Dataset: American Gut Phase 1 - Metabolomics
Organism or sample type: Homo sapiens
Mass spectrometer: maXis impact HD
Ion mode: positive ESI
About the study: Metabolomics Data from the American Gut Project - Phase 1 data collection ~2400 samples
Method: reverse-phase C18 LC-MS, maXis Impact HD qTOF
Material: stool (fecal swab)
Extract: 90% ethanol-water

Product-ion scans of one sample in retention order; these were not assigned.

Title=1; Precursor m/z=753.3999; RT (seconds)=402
#m/z (Th)	INTENSITY
133.101	0.05
139.121	0.05
148.082	0.05
215.175	0.08
298.769	0.04
513.330	0.11
543.308	0.04
571.358	0.08
573.350	0.10
574.347	0.04
633.351	0.08
635.374	0.05
665.213	0.04
691.390	0.05
693.394	0.11
694.350	0.06
750.407	0.06
750.511	0.12
751.431	0.33
751.483	0.20
751.525	0.24
753.403	1.00

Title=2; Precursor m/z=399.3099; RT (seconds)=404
#m/z (Th)	INTENSITY
97.063	0.03
134.092	0.06
137.024	0.04
149.990	0.06
173.132	0.05
205.196	0.05
212.979	0.04
221.003	0.03
227.142	0.03
230.945	0.03
326.218	0.07
327.033	0.04
378.996	0.05
379.315	0.05
395.962	0.03
399.310	1.00

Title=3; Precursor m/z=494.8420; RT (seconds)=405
#m/z (Th)	INTENSITY
85.101	0.44
89.061	0.51
98.988	0.22
133.088	0.77
149.136	0.43
166.088	0.23
177.113	0.51
232.131	0.25
315.225	0.26
316.838	0.21
323.231	0.27
375.262	0.39
376.253	0.26
384.237	0.27
395.223	0.98
435.271	0.82
475.307	0.41
486.331	1.00
486.829	0.25
493.170	0.26
493.319	0.32
494.845	0.23

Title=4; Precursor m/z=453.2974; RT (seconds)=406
#m/z (Th)	INTENSITY
80.054	0.05
90.063	0.05
91.064	0.05
98.987	0.04
111.116	0.05
133.085	0.29
146.095	0.05
155.103	0.05
177.116	0.14
199.130	0.05
210.115	0.05
239.108	0.05
323.240	0.10
345.742	0.06
349.251	0.05
351.209	0.10
351.707	0.05
418.913	0.07
438.389	0.07
442.313	0.06
450.793	0.06
453.294	1.00

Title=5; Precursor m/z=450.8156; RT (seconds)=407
#m/z (Th)	INTENSITY
87.047	0.18
89.058	0.21
98.986	0.14
109.099	0.21
133.088	0.63
147.117	0.14
155.101	0.14
166.097	0.23
178.116	0.16
188.101	0.33
210.114	0.21
232.128	0.14
254.137	0.19
256.235	0.15
332.254	0.17
340.230	0.22
351.200	0.29
371.158	0.14
399.271	0.13
442.298	1.00
448.840	0.18
450.819	0.14

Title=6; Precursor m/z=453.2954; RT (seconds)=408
#m/z (Th)	INTENSITY
83.084	0.07
89.062	0.06
97.102	0.09
102.068	0.07
105.073	0.04
118.086	0.04
127.152	0.04
133.089	0.11
177.112	0.14
210.116	0.07
336.333	0.07
351.188	0.04
377.210	0.08
381.195	0.05
399.317	0.07
428.280	0.05
437.233	0.09
442.304	0.05
442.798	0.06
450.794	0.05
451.772	0.04
453.298	1.00

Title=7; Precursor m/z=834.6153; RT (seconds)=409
#m/z (Th)	INTENSITY
87.043	0.09
89.058	0.29
123.119	0.11
133.089	0.12
141.153	0.10
177.110	0.31
245.140	0.10
247.215	0.09
395.298	0.10
447.211	0.10
537.356	0.17
539.339	0.21
599.339	0.14
659.371	0.17
687.263	0.12
692.425	0.11
719.385	0.09
755.462	0.09
776.420	0.09
777.436	0.16
779.399	0.10
834.606	1.00

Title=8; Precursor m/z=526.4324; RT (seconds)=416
#m/z (Th)	INTENSITY
85.102	0.03
89.061	0.29
90.066	0.05
97.104	0.06
99.123	0.05
107.090	0.05
133.085	0.20
221.139	0.06
265.165	0.06
271.267	0.08
285.256	0.04
315.288	0.08
327.207	0.06
328.215	0.06
329.255	0.04
387.243	0.04
409.223	0.05
465.239	0.04
509.402	1.00
510.414	0.20
524.338	0.03
526.430	0.79

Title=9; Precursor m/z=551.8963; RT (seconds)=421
#m/z (Th)	INTENSITY
95.087	0.32
117.090	0.92
147.068	0.25
149.133	0.25
175.132	0.43
177.113	0.39
186.128	0.54
215.149	0.34
273.188	0.27
276.127	0.23
349.267	0.22
448.305	0.22
493.312	0.40
510.182	0.33
517.291	0.24
535.318	0.44
536.308	0.42
548.341	0.47
548.845	0.79
549.165	0.23
549.361	1.00
549.838	0.24

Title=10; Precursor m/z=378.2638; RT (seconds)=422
#m/z (Th)	INTENSITY
107.083	0.08
136.035	0.24
138.051	0.08
195.123	0.08
220.097	0.08
227.196	0.10
280.139	0.07
360.256	0.15
376.206	0.08
376.447	0.06
378.269	1.00

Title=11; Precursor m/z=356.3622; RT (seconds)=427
#m/z (Th)	INTENSITY
77.007	0.10
80.946	0.07
89.042	0.11
93.042	0.13
107.076	0.09
115.963	0.05
295.253	0.09
297.199	0.11
310.313	0.08
313.293	0.06
321.340	0.09
337.308	0.10
337.776	0.10
338.342	1.00
338.967	0.06
339.342	0.06
340.355	0.06
349.323	0.09
352.764	0.08
354.302	0.07

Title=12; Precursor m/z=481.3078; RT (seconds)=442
#m/z (Th)	INTENSITY
89.059	0.07
103.036	0.07
223.060	0.22
239.239	0.06
255.049	0.08
262.095	0.07
265.088	0.07
283.270	0.15
284.265	0.08
299.060	0.06
361.353	0.08
362.225	0.09
367.334	0.10
373.221	0.08
374.725	0.07
377.208	0.13
421.242	0.07
443.292	0.06
460.244	0.05
479.255	0.07
479.320	0.05
481.307	1.00

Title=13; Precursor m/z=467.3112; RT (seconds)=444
#m/z (Th)	INTENSITY
88.963	0.05
89.057	0.08
90.067	0.04
134.092	0.05
155.100	0.06
162.908	0.05
177.117	0.06
231.909	0.04
232.134	0.10
233.179	0.05
239.148	0.14
242.286	0.04
329.186	0.05
351.184	0.05
371.221	0.04
413.169	0.05
451.351	0.04
456.322	0.04
464.821	0.04
464.982	0.06
465.279	0.06
467.309	1.00

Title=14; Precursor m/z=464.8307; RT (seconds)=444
#m/z (Th)	INTENSITY
89.061	1.00
127.149	0.60
133.091	0.60
140.958	0.69
145.014	0.62
177.111	0.87
199.126	0.69
210.118	0.56
213.164	0.67
217.104	0.36
223.058	0.62
225.039	0.49
239.152	0.58
272.259	0.40
284.821	0.56
315.295	0.51
356.070	0.44
395.383	0.69
421.356	0.89
444.358	0.47
462.396	0.67
463.304	0.58

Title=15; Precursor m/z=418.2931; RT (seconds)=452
#m/z (Th)	INTENSITY
85.105	0.08
97.063	0.04
111.110	0.07
125.134	0.04
134.022	0.05
136.038	0.22
148.078	0.07
153.173	0.08
154.049	0.09
155.976	0.05
164.035	0.04
236.097	0.12
246.102	0.04
262.150	0.03
264.127	0.05
274.148	0.07
292.150	0.05
310.815	0.05
312.231	0.04
324.832	0.04
400.279	0.06
418.298	1.00

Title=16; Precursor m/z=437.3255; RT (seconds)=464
#m/z (Th)	INTENSITY
98.984	1.00
100.990	0.08
127.993	0.06
184.996	0.08
197.013	0.06
233.178	0.05
235.237	0.06
261.258	0.09
267.178	0.06
283.068	0.07
351.206	0.11
353.852	0.11
367.379	0.06
375.786	0.07
381.215	0.10
395.268	0.05
423.328	0.06
435.142	0.06

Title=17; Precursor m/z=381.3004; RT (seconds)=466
#m/z (Th)	INTENSITY
109.104	0.12
139.150	0.04
149.020	0.05
157.107	0.08
251.141	0.07
321.330	0.06
338.083	0.04
363.283	0.05
378.045	0.05
379.133	0.06
379.272	0.05
381.299	1.00

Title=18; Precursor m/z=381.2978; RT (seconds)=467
#m/z (Th)	INTENSITY
97.068	0.09
97.099	0.08
109.100	0.11
129.048	0.05
169.104	0.06
203.130	0.04
207.097	0.04
302.822	0.07
321.315	0.05
336.889	0.04
338.340	0.09
381.300	1.00

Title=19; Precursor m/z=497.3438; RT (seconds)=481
#m/z (Th)	INTENSITY
80.950	0.02
87.044	0.03
88.071	0.02
98.985	0.03
108.046	0.03
188.092	0.03
208.036	0.03
231.084	0.03
367.256	0.03
372.210	0.03
381.343	0.03
401.114	0.03
435.264	0.02
494.316	0.04
494.564	0.13
495.298	0.02
495.568	0.13
497.345	1.00

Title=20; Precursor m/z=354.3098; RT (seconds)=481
#m/z (Th)	INTENSITY
77.006	0.09
78.005	0.07
87.028	0.11
101.041	0.09
117.070	0.07
129.072	0.07
131.096	0.12
147.078	0.11
159.125	0.09
165.099	0.07
188.115	0.12
225.157	0.07
269.238	0.09
272.875	0.07
295.282	0.07
313.301	0.15
331.302	1.00
331.830	0.07
332.315	0.11
333.304	0.11
338.350	0.12
349.309	0.07

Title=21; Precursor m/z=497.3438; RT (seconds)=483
#m/z (Th)	INTENSITY
115.078	0.04
143.991	0.04
155.014	0.05
207.141	0.03
337.067	0.04
370.672	0.04
439.847	0.05
451.817	0.04
457.351	0.03
494.290	0.03
494.568	0.21
495.578	0.17
497.347	1.00

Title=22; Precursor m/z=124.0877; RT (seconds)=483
#m/z (Th)	INTENSITY
123.084	0.05
123.963	0.07
124.042	0.08
124.086	1.00

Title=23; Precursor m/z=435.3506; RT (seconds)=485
#m/z (Th)	INTENSITY
98.984	1.00
131.089	0.04
194.995	0.05
197.014	0.06
198.989	0.03
213.011	0.08
229.004	0.05
239.148	0.04
394.299	0.04
418.287	0.05
433.289	0.05

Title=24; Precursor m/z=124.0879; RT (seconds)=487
#m/z (Th)	INTENSITY
123.091	0.15
124.036	0.04
124.087	1.00

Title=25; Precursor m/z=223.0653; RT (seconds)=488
#m/z (Th)	INTENSITY
95.088	0.22
121.071	0.34
151.031	0.29
155.980	0.26
157.955	0.30
163.040	0.24
190.999	0.27
198.952	0.29
200.947	0.22
200.979	0.74
205.194	0.43
207.028	0.24
209.010	0.49
212.789	0.56
223.065	1.00

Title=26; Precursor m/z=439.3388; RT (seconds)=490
#m/z (Th)	INTENSITY
98.985	0.11
153.092	0.03
159.084	0.03
186.214	0.04
214.256	0.05
232.993	0.04
257.033	0.03
267.150	0.05
301.078	0.04
379.246	0.03
379.362	0.03
382.254	0.04
437.198	0.13
437.289	0.07
439.343	1.00

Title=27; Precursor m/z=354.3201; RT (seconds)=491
#m/z (Th)	INTENSITY
75.028	0.21
77.007	0.16
95.017	0.26
114.080	0.10
117.076	0.11
131.090	0.07
143.083	0.08
149.098	0.07
163.925	0.09
204.891	0.08
218.875	0.09
253.293	0.06
295.272	0.08
296.286	0.10
313.294	0.54
329.292	0.10
331.305	1.00
332.304	0.16
335.211	0.06
336.318	0.07
349.311	0.15
354.319	0.37

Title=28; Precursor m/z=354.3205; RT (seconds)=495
#m/z (Th)	INTENSITY
77.005	0.09
95.015	0.10
117.072	0.12
121.066	0.07
131.090	0.11
134.090	0.07
135.087	0.09
159.118	0.06
163.115	0.06
192.068	0.07
285.008	0.08
297.275	0.07
305.076	0.06
313.298	0.28
314.301	0.10
325.844	0.07
331.305	1.00
331.686	0.09
332.309	0.24
349.313	0.09
352.366	0.08
354.319	0.45

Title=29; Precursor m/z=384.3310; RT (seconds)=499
#m/z (Th)	INTENSITY
97.095	0.08
242.190	0.07
256.159	0.10
257.190	0.05
311.169	0.07
314.286	0.06
321.316	0.06
338.346	0.42
339.351	0.05
340.817	0.05
342.012	0.07
365.366	0.06
382.272	0.06
382.338	0.07
382.448	0.06
384.331	1.00

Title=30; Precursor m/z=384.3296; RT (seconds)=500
#m/z (Th)	INTENSITY
97.102	0.06
111.119	0.06
242.206	0.04
257.151	0.03
283.125	0.04
290.913	0.03
322.805	0.04
338.345	0.09
341.335	0.03
366.142	0.03
366.303	0.04
384.332	1.00

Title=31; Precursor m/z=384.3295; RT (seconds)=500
#m/z (Th)	INTENSITY
81.072	0.04
87.044	0.03
123.081	0.04
139.036	0.03
156.135	0.03
219.111	0.06
251.129	0.03
322.330	0.03
338.277	0.03
338.344	0.19
339.345	0.08
382.352	0.04
384.330	1.00

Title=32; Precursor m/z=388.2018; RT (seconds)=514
#m/z (Th)	INTENSITY
149.020	0.87
205.894	0.50
256.273	0.56
280.044	0.97
284.271	1.00
299.053	0.81
299.942	0.56
327.098	0.56
368.294	0.87
386.227	0.78

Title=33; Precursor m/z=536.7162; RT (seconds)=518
#m/z (Th)	INTENSITY
87.047	0.08
117.092	0.13
165.089	0.09
175.130	0.08
186.128	0.10
225.053	0.16
244.162	0.11
257.132	0.09
268.281	0.11
281.300	0.11
282.279	1.00
283.284	0.21
299.301	0.08
300.315	0.12
332.213	0.09
355.079	0.26
364.112	0.08
371.108	0.08
389.243	0.12
401.245	0.09
402.753	0.08
445.294	0.08

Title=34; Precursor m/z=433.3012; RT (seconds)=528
#m/z (Th)	INTENSITY
98.985	1.00
116.997	0.08
164.983	0.09
179.004	0.07
180.982	0.11
190.904	0.06
194.996	0.07
196.979	0.03
197.013	0.06
199.009	0.03
210.993	0.03
213.007	0.09
214.999	0.03
217.002	0.06
229.000	0.06
233.009	0.03
247.014	0.03
267.169	0.05
281.110	0.14
415.215	0.04
431.311	0.05
433.303	0.29

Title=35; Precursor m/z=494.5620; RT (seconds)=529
#m/z (Th)	INTENSITY
90.978	0.06
98.984	0.08
116.997	0.04
159.117	0.08
185.043	0.06
190.125	0.07
208.005	0.06
213.137	0.06
240.268	0.06
284.820	0.04
353.270	0.06
355.029	0.05
373.197	0.05
423.845	0.08
436.238	0.06
491.341	0.05
491.408	0.06
492.438	0.05
494.564	1.00

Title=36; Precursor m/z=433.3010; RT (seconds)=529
#m/z (Th)	INTENSITY
98.985	1.00
100.995	0.02
107.968	0.02
116.995	0.14
143.108	0.02
164.985	0.06
183.000	0.05
193.104	0.03
194.998	0.11
196.998	0.03
198.994	0.04
210.991	0.03
213.011	0.10
214.984	0.05
229.003	0.11
230.001	0.03
267.090	0.02
267.171	0.03
281.107	0.04
283.263	0.02
297.113	0.04
433.297	0.35

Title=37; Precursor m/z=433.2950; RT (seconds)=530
#m/z (Th)	INTENSITY
98.986	1.00
164.991	0.12
180.976	0.03
181.001	0.03
183.982	0.03
194.998	0.07
197.011	0.14
213.007	0.09
229.003	0.16
230.934	0.04
231.003	0.03
231.022	0.03
233.998	0.05
261.108	0.04
266.080	0.05
267.096	0.04
267.179	0.05
284.089	0.03
413.216	0.03
413.423	0.04
431.347	0.09
433.300	0.17

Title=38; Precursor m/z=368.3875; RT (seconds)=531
#m/z (Th)	INTENSITY
129.065	0.04
155.106	0.04
155.136	0.04
168.096	0.06
175.136	0.03
200.202	0.08
201.158	0.05
233.169	0.06
237.158	0.05
252.190	0.06
281.049	0.04
349.319	0.04
366.289	0.04
368.392	1.00

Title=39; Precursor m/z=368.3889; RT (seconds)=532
#m/z (Th)	INTENSITY
84.044	0.04
121.102	0.06
175.135	0.06
183.184	0.14
184.170	0.05
200.200	0.11
242.244	0.04
260.964	0.03
268.985	0.03
279.194	0.04
283.024	0.03
285.012	0.06
303.028	0.04
333.184	0.03
349.320	0.06
365.806	0.03
368.392	1.00

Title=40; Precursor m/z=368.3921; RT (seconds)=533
#m/z (Th)	INTENSITY
118.031	0.10
124.112	0.11
127.112	0.09
135.114	0.07
169.182	0.11
184.168	0.10
184.194	0.06
200.201	0.07
205.016	0.05
268.988	0.07
366.376	0.05
368.388	1.00

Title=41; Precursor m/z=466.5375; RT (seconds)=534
#m/z (Th)	INTENSITY
89.059	0.19
115.076	0.14
147.116	0.08
214.250	0.05
223.059	0.05
224.062	0.05
277.954	0.09
297.087	0.05
298.068	0.08
329.146	0.08
372.110	0.09
409.217	0.05
433.216	0.06
452.244	0.06
466.533	1.00

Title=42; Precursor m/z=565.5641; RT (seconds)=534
#m/z (Th)	INTENSITY
81.030	0.10
87.045	0.15
117.093	0.12
133.077	0.07
153.070	0.09
157.128	0.08
175.135	0.13
186.126	0.09
215.141	0.07
273.191	0.15
281.300	0.11
282.279	0.96
283.286	0.09
299.306	0.13
301.146	0.08
309.331	0.28
310.312	1.00
449.330	0.09
505.316	0.07
522.978	0.07
562.326	0.13
565.570	0.90

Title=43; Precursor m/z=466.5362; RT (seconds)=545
#m/z (Th)	INTENSITY
133.084	0.07
183.952	0.06
185.076	0.04
267.025	0.06
297.091	0.04
350.192	0.05
377.199	0.08
421.355	0.12
428.956	0.05
449.120	0.08
465.000	0.06
466.533	1.00

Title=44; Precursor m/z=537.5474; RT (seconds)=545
#m/z (Th)	INTENSITY
88.046	0.07
146.100	0.09
183.162	0.07
226.052	0.07
233.176	0.07
253.044	0.07
265.019	0.06
280.270	0.07
281.248	0.06
281.297	0.18
282.279	1.00
283.287	0.47
299.311	0.16
311.305	0.14
361.037	0.09
371.103	0.12
371.218	0.09
373.078	0.12
403.172	0.08
489.329	0.07
520.538	0.07
535.310	0.16

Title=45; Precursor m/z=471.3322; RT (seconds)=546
#m/z (Th)	INTENSITY
98.987	0.09
148.987	0.07
157.084	0.06
167.068	0.05
191.026	0.08
206.005	0.08
233.118	0.12
302.860	0.10
303.845	0.08
410.657	0.10
410.792	0.10
425.329	0.08
428.014	0.06
468.364	0.05
468.493	0.06
468.533	0.05
469.309	0.10
469.344	0.04
469.421	0.05
471.330	1.00

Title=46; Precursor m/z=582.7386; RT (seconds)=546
#m/z (Th)	INTENSITY
81.031	0.34
117.090	0.57
166.126	0.24
175.129	0.48
186.108	0.29
215.151	0.42
243.940	0.27
247.831	0.63
267.185	0.27
295.274	0.37
299.303	0.40
301.195	0.30
302.713	0.27
309.244	0.25
325.294	0.37
447.281	0.34
448.300	0.27
535.517	0.25
558.016	0.29
563.550	0.27
579.544	0.34
580.554	1.00

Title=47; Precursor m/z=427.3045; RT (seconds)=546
#m/z (Th)	INTENSITY
90.976	0.06
117.094	0.08
123.042	0.05
135.120	0.08
143.067	0.04
149.096	0.06
165.064	0.06
166.094	0.04
212.903	0.07
257.076	0.11
384.742	0.08
413.243	0.10
427.303	1.00

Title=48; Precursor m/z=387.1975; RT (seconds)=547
#m/z (Th)	INTENSITY
132.082	0.05
133.084	0.05
146.093	0.11
283.261	0.06
299.149	0.06
318.198	0.06
339.335	0.04
341.190	0.21
343.204	0.05
344.866	0.05
385.259	0.07
385.291	0.12
385.316	0.09
387.198	1.00

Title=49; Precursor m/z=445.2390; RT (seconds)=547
#m/z (Th)	INTENSITY
133.100	0.09
176.067	0.06
181.956	0.11
186.187	0.07
225.042	0.08
258.111	0.07
269.139	0.13
277.011	0.06
341.185	0.06
342.790	0.07
353.218	0.09
443.299	0.31
443.333	0.72
445.243	1.00

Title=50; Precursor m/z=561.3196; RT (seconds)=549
#m/z (Th)	INTENSITY
90.993	0.02
281.296	0.12
282.280	1.00
283.280	0.04
299.305	0.08
309.328	0.10
310.312	0.78
311.311	0.05
327.336	0.08
559.382	0.15
559.521	0.04
561.322	0.09

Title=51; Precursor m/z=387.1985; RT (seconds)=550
#m/z (Th)	INTENSITY
85.097	0.04
147.115	0.07
163.060	0.08
175.073	0.10
225.038	0.07
241.108	0.05
255.119	0.07
257.095	0.06
283.151	0.11
339.247	0.06
339.340	0.07
341.197	0.12
342.191	0.07
385.258	0.31
385.303	0.15
387.200	1.00

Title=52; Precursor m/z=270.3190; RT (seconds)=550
#m/z (Th)	INTENSITY
106.067	0.11
148.090	0.07
153.131	0.05
209.235	0.08
227.250	0.08
270.316	1.00

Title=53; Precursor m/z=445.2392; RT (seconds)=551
#m/z (Th)	INTENSITY
80.950	0.05
98.985	0.04
229.925	0.04
281.027	0.04
304.981	0.04
359.029	0.05
426.324	0.05
440.791	0.04
442.316	0.04
443.302	0.08
443.336	0.17
445.242	1.00

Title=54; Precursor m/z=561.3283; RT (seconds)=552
#m/z (Th)	INTENSITY
117.091	0.03
124.089	0.06
137.093	0.02
209.160	0.03
249.901	0.02
281.294	0.13
282.279	0.89
283.283	0.06
284.059	0.02
299.306	0.13
309.328	0.08
310.312	1.00
311.314	0.03
327.334	0.09
457.275	0.03
516.313	0.03
559.111	0.02
559.380	0.25
559.523	0.08
561.322	0.24

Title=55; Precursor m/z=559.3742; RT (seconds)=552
#m/z (Th)	INTENSITY
87.043	0.22
123.099	0.11
190.897	0.27
203.128	0.16
204.902	0.11
261.171	0.12
281.297	0.11
282.272	0.10
302.220	0.09
310.301	0.14
390.071	0.08
397.232	0.08
398.983	0.07
403.400	0.09
420.789	0.08
430.174	0.08
472.002	0.09
515.325	0.10
550.818	0.08
556.392	0.14
557.366	0.13
559.379	1.00

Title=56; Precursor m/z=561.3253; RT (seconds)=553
#m/z (Th)	INTENSITY
84.046	0.04
87.045	0.04
117.092	0.03
124.087	0.04
130.966	0.03
166.125	0.03
280.870	0.04
281.294	0.11
282.278	0.66
283.284	0.08
299.308	0.11
309.327	0.16
310.312	1.00
327.339	0.12
473.278	0.04
515.323	0.04
516.324	0.04
547.537	0.04
559.383	0.31
559.467	0.07
559.508	0.08
561.326	0.58

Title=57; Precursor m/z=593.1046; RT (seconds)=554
#m/z (Th)	INTENSITY
99.082	0.12
101.096	0.17
108.085	0.27
115.074	0.15
117.095	0.60
146.111	0.12
175.132	0.45
176.136	0.17
186.128	0.27
204.152	0.15
215.146	0.36
233.172	0.39
291.217	0.29
310.314	1.00
311.310	0.28
327.334	0.19
589.542	0.13
590.068	0.19
590.360	0.18
590.387	0.16
590.565	0.13
591.359	0.17

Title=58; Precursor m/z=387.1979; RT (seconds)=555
#m/z (Th)	INTENSITY
141.091	0.06
149.133	0.06
180.099	0.04
191.149	0.05
217.106	0.04
238.193	0.04
259.898	0.08
338.222	0.07
340.835	0.04
341.195	0.30
341.852	0.05
384.895	0.06
385.271	0.13
385.305	0.14
387.202	1.00

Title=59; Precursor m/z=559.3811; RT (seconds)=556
#m/z (Th)	INTENSITY
87.046	0.10
90.981	0.15
124.089	0.10
190.899	0.16
195.025	0.13
204.136	0.15
215.173	0.10
272.036	0.11
282.280	0.14
283.173	0.12
320.979	0.16
457.314	0.11
470.307	0.09
494.358	0.10
540.437	0.19
556.244	0.10
556.352	0.15
556.444	0.13
556.536	0.10
557.373	0.21
557.507	0.09
559.379	1.00

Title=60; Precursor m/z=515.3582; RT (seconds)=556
#m/z (Th)	INTENSITY
98.984	0.05
101.059	0.04
117.095	0.05
217.121	0.07
228.212	0.04
270.278	0.04
283.267	0.05
291.126	0.04
293.298	0.05
369.153	0.04
395.059	0.05
427.272	0.07
435.359	0.04
467.388	0.04
478.819	0.04
495.848	0.06
497.353	0.04
512.496	0.05
512.530	0.06
513.362	0.05
513.503	0.09
515.358	1.00

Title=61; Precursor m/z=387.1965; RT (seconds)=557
#m/z (Th)	INTENSITY
100.081	0.20
147.908	0.05
190.900	0.07
211.111	0.08
219.180	0.06
219.965	0.05
297.207	0.07
341.144	0.05
341.194	0.11
342.160	0.06
374.339	0.05
385.211	0.09
385.260	0.36
385.298	0.10
385.338	0.04
387.199	1.00

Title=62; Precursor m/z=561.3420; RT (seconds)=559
#m/z (Th)	INTENSITY
95.092	0.08
109.104	0.05
117.093	0.08
120.974	0.05
130.101	0.06
143.107	0.07
208.911	0.08
267.117	0.05
281.105	0.06
282.280	0.70
299.277	0.06
309.323	0.16
310.199	0.07
310.313	1.00
327.341	0.08
382.107	0.06
393.085	0.06
515.337	0.10
540.253	0.05
559.130	0.06
559.381	0.84
559.523	0.24

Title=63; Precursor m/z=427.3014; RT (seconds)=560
#m/z (Th)	INTENSITY
165.087	0.13
284.814	0.05
288.949	0.06
290.099	0.05
319.302	0.04
336.323	0.05
349.809	0.06
365.140	0.04
379.293	0.05
384.246	0.04
385.179	0.07
393.050	0.04
409.306	0.04
424.094	0.08
424.495	0.05
425.386	0.11
427.303	1.00
